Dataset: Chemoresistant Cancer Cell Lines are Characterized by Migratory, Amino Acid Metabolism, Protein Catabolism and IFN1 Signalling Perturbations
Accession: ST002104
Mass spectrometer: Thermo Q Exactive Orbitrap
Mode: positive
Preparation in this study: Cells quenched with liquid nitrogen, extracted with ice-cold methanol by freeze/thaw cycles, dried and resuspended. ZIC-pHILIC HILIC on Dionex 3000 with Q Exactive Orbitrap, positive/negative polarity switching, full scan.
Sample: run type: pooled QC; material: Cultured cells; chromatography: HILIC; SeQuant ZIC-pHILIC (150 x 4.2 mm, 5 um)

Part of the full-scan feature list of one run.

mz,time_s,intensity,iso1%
147.0440,769,9.7e6,9
136.0758,770,5.2e7,-
146.0812,771,1.5e7,-
192.1084,771,8.8e6,-
212.0951,772,2.2e8,-
144.1020,772,2.4e7,8
393.1687,773,1.1e7,-
175.0578,774,2.2e7,8
226.0450,774,8.0e6,-
173.0922,776,1.1e7,-
298.0954,780,6.4e6,15
175.1078,781,3.8e7,7
255.1007,782,6.0e6,12
406.1317,784,6.6e6,19
413.7779,785,6.4e6,-
349.1174,788,8.1e6,-
340.2593,790,8.3e7,40
322.8472,790,2.1e7,-
259.0923,790,8.9e6,-
148.0968,796,8.8e6,8
666.1317,800,6.5e6,25
166.0533,802,1.4e8,5
188.0352,803,1.1e7,-
282.1182,806,7.5e6,17
104.0707,808,1.2e7,7
194.1025,808,6.3e6,-
198.0972,809,1.0e7,9
203.0527,810,2.0e8,7
414.1402,810,1.5e7,-
180.0866,810,1.4e7,7
247.1400,812,2.3e7,11
234.0769,815,7.6e7,8
233.1066,815,6.7e6,-
332.5617,818,3.8e7,32
664.1160,819,4.6e7,25
310.1131,819,2.1e7,12
332.0949,819,1.5e7,12
686.0973,819,1.0e7,32
708.0795,824,5.6e6,26
258.0985,825,4.9e7,-
258.0874,825,1.6e7,-
258.1622,826,9.8e6,-
258.1465,828,9.5e6,-
258.0652,828,9.4e6,-
284.1060,829,7.3e6,-
258.1095,830,3.2e9,9
280.0918,830,5.9e8,9
537.1953,830,2.2e7,24
104.1068,830,1.0e7,-
262.1032,830,9.2e6,19
221.0179,830,5.7e6,-
302.0739,830,2.0e7,13
125.0000,830,1.3e7,-
258.0874,831,1.8e7,-
184.0734,834,3.8e7,-
258.0647,835,8.4e6,-
183.0863,837,5.6e6,-
205.0683,838,7.2e7,8
309.1291,840,3.9e7,12
105.9537,850,7.7e6,-
632.8470,850,7.4e6,-
284.0797,850,1.2e7,10
380.8744,850,6.6e6,-
106.9717,850,5.7e6,-
351.2502,851,2.3e7,46
132.0661,852,1.5e8,5
548.8656,853,9.4e6,-
610.8651,853,7.8e6,11
694.8470,854,6.8e6,-
274.9349,854,6.6e6,-
442.9009,854,5.7e6,-
168.9461,855,5.4e7,-
274.9101,855,2.5e7,3
296.9180,855,2.5e7,-
526.8835,855,1.6e7,11
380.9001,855,1.5e7,9
212.9358,855,9.5e6,-
358.9182,855,9.4e6,-
128.9536,856,2.1e8,-
234.9177,856,5.0e7,-
318.8998,856,1.8e7,-
252.9281,856,8.8e6,-
464.8829,856,8.3e6,-
486.8667,856,7.2e6,-
716.8290,856,6.2e6,-
340.8815,857,1.4e7,-
402.8822,857,8.3e6,-
132.0686,858,3.0e7,-
90.0550,859,1.7e7,-
132.0570,860,1.1e7,-
132.0396,860,7.7e6,-
323.9577,860,5.8e6,-
132.0768,861,4.2e9,4
216.0330,861,7.9e6,-
114.0664,862,8.1e6,-
176.0406,863,1.5e7,-
133.0739,864,4.4e7,-
263.1461,864,3.7e7,10
190.0710,864,6.9e6,-
132.0872,865,2.8e7,-
